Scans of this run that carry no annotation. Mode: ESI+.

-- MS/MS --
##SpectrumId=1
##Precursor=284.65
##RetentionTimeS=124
Product m/z|Rel. Int.
74.0579|64
86.0587|97
88.0377|61
114.0526|118
132.0644|1000
160.0598|690

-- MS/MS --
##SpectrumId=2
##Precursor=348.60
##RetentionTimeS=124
Product m/z|Rel. Int.
98.9797|154
132.0014|142
181.0620|134
207.0466|268
213.0463|272
253.0344|483
269.0430|214
271.0477|284
281.0250|458
311.0331|150
311.0455|207
317.0558|565
318.0565|155
322.0622|130
323.0631|406
326.9682|198
327.0748|312
328.9613|229
331.0474|268
337.0511|239
337.0640|245
339.0360|1000
340.0345|131
341.0681|146

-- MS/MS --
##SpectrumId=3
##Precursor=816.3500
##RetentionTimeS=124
Product m/z|Rel. Int.
337.0563|76
339.0411|88
361.0188|234
376.9929|101
647.0931|180
655.0954|141
669.0742|188
676.0752|80
677.0720|210
691.0533|140
697.0706|104
699.0511|1000
700.0536|230
700.0685|158
701.0383|74
713.0278|135
713.0728|81
715.0159|145
715.0309|150
716.0485|85
735.0225|78

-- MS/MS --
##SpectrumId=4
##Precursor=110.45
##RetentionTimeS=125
Product m/z|Rel. Int.
56.0477|73
58.0644|1000
59.0722|260
65.0376|54
71.0590|83

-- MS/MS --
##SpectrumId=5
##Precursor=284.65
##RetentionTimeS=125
Product m/z|Rel. Int.
74.0591|53
86.0587|101
88.0363|47
88.0390|48
114.0541|116
132.0644|1000
160.0598|596

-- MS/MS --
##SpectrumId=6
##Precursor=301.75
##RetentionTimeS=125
Product m/z|Rel. Int.
56.0477|91
60.0418|70
74.0579|143
86.0587|131
87.0630|40
88.0363|78
88.0403|65
102.0521|56
102.0563|49
114.0526|202
115.0547|67
132.0644|1000
133.0665|338
160.0598|620
161.0631|335
162.0605|41
162.0677|47

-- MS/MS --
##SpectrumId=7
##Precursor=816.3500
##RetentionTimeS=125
Product m/z|Rel. Int.
361.0188|351
647.0860|260
655.0810|228
669.0815|240
670.0840|99
671.0510|87
675.0754|169
677.0720|312
691.0644|251
699.0585|1000
700.0536|250
713.0427|151
715.0121|119
715.0271|154
735.0302|90

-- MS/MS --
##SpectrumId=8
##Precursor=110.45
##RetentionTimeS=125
Product m/z|Rel. Int.
56.0466|68
58.0644|1000
59.0721|297
65.0353|45
65.0376|60
71.0590|103

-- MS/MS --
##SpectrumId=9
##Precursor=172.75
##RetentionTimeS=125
Product m/z|Rel. Int.
55.0516|116
55.0537|96
56.0477|1000
58.0634|125
60.0417|58
60.0439|52
67.0523|90
67.0546|66
70.0637|319
72.0422|92
74.0579|113
83.0575|57
86.0547|85
86.0586|147
88.0693|73
88.0732|71
97.0728|104
97.0756|91
102.0535|355
104.1044|110
104.1087|50
114.0526|75
114.0555|97
118.0829|142
129.0616|55
129.0648|54
130.0507|55
132.0643|184
132.0692|106
132.0934|61
132.0998|58
142.0717|61
150.1034|55
150.1085|57
150.1120|116
158.0997|51

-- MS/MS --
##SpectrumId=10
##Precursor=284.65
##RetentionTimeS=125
Product m/z|Rel. Int.
74.0591|62
86.0586|114
88.0376|57
114.0540|134
132.0643|1000
160.0598|777

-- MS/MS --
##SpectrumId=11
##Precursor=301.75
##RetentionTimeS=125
Product m/z|Rel. Int.
56.0477|91
60.0417|59
60.0439|51
74.0554|53
74.0579|120
86.0586|167
88.0350|80
88.0376|98
102.0520|64
102.0549|70
114.0526|214
115.0562|64
132.0643|1000
133.0681|347
160.0598|563
161.0630|361
162.0640|46
299.1049|42

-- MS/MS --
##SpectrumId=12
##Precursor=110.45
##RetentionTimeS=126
Product m/z|Rel. Int.
56.0477|79
58.0644|1000
59.0721|263
65.0365|55
71.0578|59

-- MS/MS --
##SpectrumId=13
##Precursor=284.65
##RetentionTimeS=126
Product m/z|Rel. Int.
74.0579|59
86.0586|87
88.0376|66
114.0526|134
132.0643|1000
160.0598|668

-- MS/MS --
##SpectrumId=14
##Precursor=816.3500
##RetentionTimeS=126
Product m/z|Rel. Int.
339.0385|120
355.0687|136
361.0187|230
647.0894|155
647.1073|147
655.0952|207
669.0704|298
675.0862|146
677.0718|299
691.0532|261
693.0363|123
699.0472|1000
700.0424|222
700.0572|244
701.0567|135
713.0426|191
714.0325|109
715.0307|329
735.0490|116

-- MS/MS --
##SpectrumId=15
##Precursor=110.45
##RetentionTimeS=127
Product m/z|Rel. Int.
56.0477|57
58.0644|1000
59.0721|271
65.0353|53
71.0578|44
71.0602|42

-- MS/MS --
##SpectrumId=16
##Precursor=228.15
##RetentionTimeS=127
Product m/z|Rel. Int.
55.0516|101
55.0537|128
56.0487|1000
57.0325|79
58.0644|90
58.0666|54
60.0417|116
70.0638|54
72.0803|61
74.0591|247
74.0627|68
77.0374|65
83.0472|99
86.0587|281
86.0613|150
88.0337|73
88.0363|225
102.0535|687
103.0543|56
107.0454|63
111.0428|87
114.0496|139
114.0541|213
114.0571|146
116.0688|88
120.0528|98
132.0627|999
133.0648|60
133.0681|63
143.0792|84
144.0800|70
155.0678|119
158.0962|70
160.0598|497
173.0804|82
189.0883|138

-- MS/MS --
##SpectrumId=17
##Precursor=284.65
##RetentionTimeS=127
Product m/z|Rel. Int.
74.0591|71
86.0587|94
88.0390|65
114.0541|147
132.0643|1000
160.0598|663

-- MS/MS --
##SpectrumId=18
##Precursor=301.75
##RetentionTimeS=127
Product m/z|Rel. Int.
56.0466|65
56.0487|95
60.0428|52
74.0579|143
86.0561|96
86.0587|239
87.0591|63
87.0617|54
88.0377|87
102.0520|95
104.0686|47
114.0541|188
114.0571|94
115.0577|75
132.0643|1000
133.0681|365
134.0642|41
134.0675|51
160.0598|576
161.0613|323
162.0623|55

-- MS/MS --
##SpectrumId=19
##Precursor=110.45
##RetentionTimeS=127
Product m/z|Rel. Int.
56.0477|53
58.0644|1000
59.0721|259
65.0387|46

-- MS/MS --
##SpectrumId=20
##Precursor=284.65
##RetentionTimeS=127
Product m/z|Rel. Int.
74.0579|58
86.0587|79
88.0377|67
114.0541|139
132.0643|1000
160.0598|684

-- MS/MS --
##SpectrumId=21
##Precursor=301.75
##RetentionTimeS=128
Product m/z|Rel. Int.
56.0477|93
56.0498|84
60.0439|89
74.0579|110
74.0627|42
75.0615|46
86.0587|136
86.0613|161
87.0604|59
87.0643|47
88.0363|93
88.0403|85
102.0520|89
104.0700|41
114.0526|190
115.0547|77
115.0577|74
132.0627|1000
133.0584|50
133.0665|344
134.0659|53
134.0707|50
160.0580|627
161.0630|356
162.0623|43
162.0658|68
299.1074|41

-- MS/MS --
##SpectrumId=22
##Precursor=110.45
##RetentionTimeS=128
Product m/z|Rel. Int.
56.0487|48
58.0644|1000
59.0721|274
65.0376|40

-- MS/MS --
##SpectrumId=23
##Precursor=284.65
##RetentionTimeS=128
Product m/z|Rel. Int.
56.0487|45
74.0578|67
86.0599|114
88.0376|62
114.0540|144
132.0643|1000
160.0597|683

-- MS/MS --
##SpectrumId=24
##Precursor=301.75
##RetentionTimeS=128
Product m/z|Rel. Int.
56.0476|118
56.0508|64
60.0417|68
60.0439|85
74.0566|136
74.0602|87
86.0573|208
86.0651|42
87.0603|66
87.0630|50
88.0350|89
88.0376|114
88.0402|79
102.0534|83
103.0571|42
104.0685|41
114.0525|248
115.0516|42
115.0562|98
115.0592|72
132.0627|1000
133.0599|92
133.0664|397
134.0690|63
134.0723|45
160.0579|601
160.0668|148
161.0576|207
161.0612|290
161.0647|257
162.0622|60
162.0658|62
294.1027|42
299.1072|48

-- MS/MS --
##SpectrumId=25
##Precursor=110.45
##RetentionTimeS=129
Product m/z|Rel. Int.
56.0476|58
58.0644|1000
59.0721|307
65.0376|43

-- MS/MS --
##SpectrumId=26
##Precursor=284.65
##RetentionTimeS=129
Product m/z|Rel. Int.
56.0487|43
74.0590|67
86.0586|99
88.0376|53
102.0534|41
114.0540|145
132.0643|1000
160.0597|779

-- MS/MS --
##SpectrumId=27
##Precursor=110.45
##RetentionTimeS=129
Product m/z|Rel. Int.
56.0476|56
58.0643|1000
59.0710|289
65.0364|44

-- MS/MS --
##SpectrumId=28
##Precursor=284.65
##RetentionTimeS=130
Product m/z|Rel. Int.
74.0578|67
86.0585|106
88.0375|57
102.0533|41
114.0524|131
132.0642|1000
160.0596|663

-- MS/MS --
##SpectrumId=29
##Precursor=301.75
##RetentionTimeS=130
Product m/z|Rel. Int.
56.0465|161
56.0518|44
60.0428|121
74.0566|146
74.0590|206
74.0614|97
86.0533|87
86.0572|185
86.0598|219
86.0638|54
87.0603|54
87.0629|159
88.0362|158
88.0389|112
89.0428|50
102.0505|102
102.0533|132
103.0541|43
104.0699|58
114.0494|173
114.0539|347
115.0531|102
115.0561|108
115.0591|87
115.0621|58
132.0642|1000
133.0679|613
134.0689|76
134.0722|46
160.0578|680
161.0610|513
162.0603|107
162.0638|64
294.1025|56
299.0973|45
299.1094|73

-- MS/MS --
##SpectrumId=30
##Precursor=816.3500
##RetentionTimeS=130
Product m/z|Rel. Int.
361.0209|255
376.9868|122
647.0922|114
655.0765|173
669.0768|172
677.0637|151
678.0759|117
691.0449|157
691.0634|172
692.0601|108
699.0501|1000
700.0489|225
707.0342|120
713.0305|144
713.0492|133
715.0186|363
716.0437|163
719.0483|120
724.0069|133
735.0215|119

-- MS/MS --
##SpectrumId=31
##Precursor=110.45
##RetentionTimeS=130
Product m/z|Rel. Int.
56.0486|45
58.0643|1000
59.0710|286
65.0375|61

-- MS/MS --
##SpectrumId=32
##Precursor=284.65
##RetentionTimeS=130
Product m/z|Rel. Int.
74.0590|66
86.0585|106
88.0375|65
102.0519|43
114.0539|133
132.0642|1000
160.0578|628

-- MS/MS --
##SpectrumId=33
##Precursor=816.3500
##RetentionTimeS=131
Product m/z|Rel. Int.
361.0290|240
376.9978|152
653.0982|157
655.0801|124
655.1052|107
669.0732|138
675.1000|87
677.0601|143
691.0486|138
697.0695|146
699.0501|1000
700.0341|186
700.0563|183
713.0380|139
714.0279|107
715.0261|343
716.0249|94
717.0320|94
719.0370|129
728.0087|119
735.0253|100
736.0228|90

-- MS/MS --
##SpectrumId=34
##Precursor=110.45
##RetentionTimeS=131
Product m/z|Rel. Int.
58.0644|1000
59.0721|245
65.0376|42

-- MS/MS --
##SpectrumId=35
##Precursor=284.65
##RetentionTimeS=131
Product m/z|Rel. Int.
74.0591|65
86.0586|118
88.0350|51
88.0376|85
102.0534|41
114.0525|152
132.0643|1000
160.0598|684

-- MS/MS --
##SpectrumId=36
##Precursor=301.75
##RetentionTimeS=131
Product m/z|Rel. Int.
56.0487|168
60.0417|80
60.0439|82
74.0591|129
75.0639|48
86.0573|170
87.0604|69
88.0337|63
88.0376|112
88.0403|117
102.0520|84
102.0549|125
102.0577|54
104.0671|48
114.0510|214
114.0555|182
115.0547|103
115.0577|99
115.0607|78
132.0627|1000
132.0724|155
133.0664|360
133.0697|352
133.0729|147
134.0658|79
134.0707|80
160.0598|594
161.0630|475
162.0587|58
162.0622|57
162.0658|72
294.0980|48
294.1028|48
299.0976|51
299.1049|51

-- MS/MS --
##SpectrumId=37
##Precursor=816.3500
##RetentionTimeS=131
Product m/z|Rel. Int.
355.0739|121
361.0187|276
376.9927|193
647.1036|118
655.0807|173
668.9904|125
669.0740|211
675.0861|117
677.0681|206
691.0568|164
697.0703|116
699.0508|1000
699.0954|195
700.0608|278
713.0350|135
715.0269|444
716.0107|173
716.0370|180
724.0114|128
728.0133|119
728.9985|145
731.0125|115
735.0184|149

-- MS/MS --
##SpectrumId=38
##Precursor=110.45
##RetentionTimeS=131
Product m/z|Rel. Int.
58.0644|1000
59.0710|241

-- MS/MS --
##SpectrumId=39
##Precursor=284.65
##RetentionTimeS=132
Product m/z|Rel. Int.
56.0477|40
74.0578|71
86.0586|129
88.0363|60
88.0389|71
102.0506|44
102.0534|49
114.0525|144
132.0643|1000
133.0680|42
160.0598|683

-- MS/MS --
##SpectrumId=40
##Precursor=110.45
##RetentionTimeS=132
Product m/z|Rel. Int.
56.0487|43
58.0644|1000
59.0721|251

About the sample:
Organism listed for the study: Water
Method: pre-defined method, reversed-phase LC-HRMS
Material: river water passive sampler extract
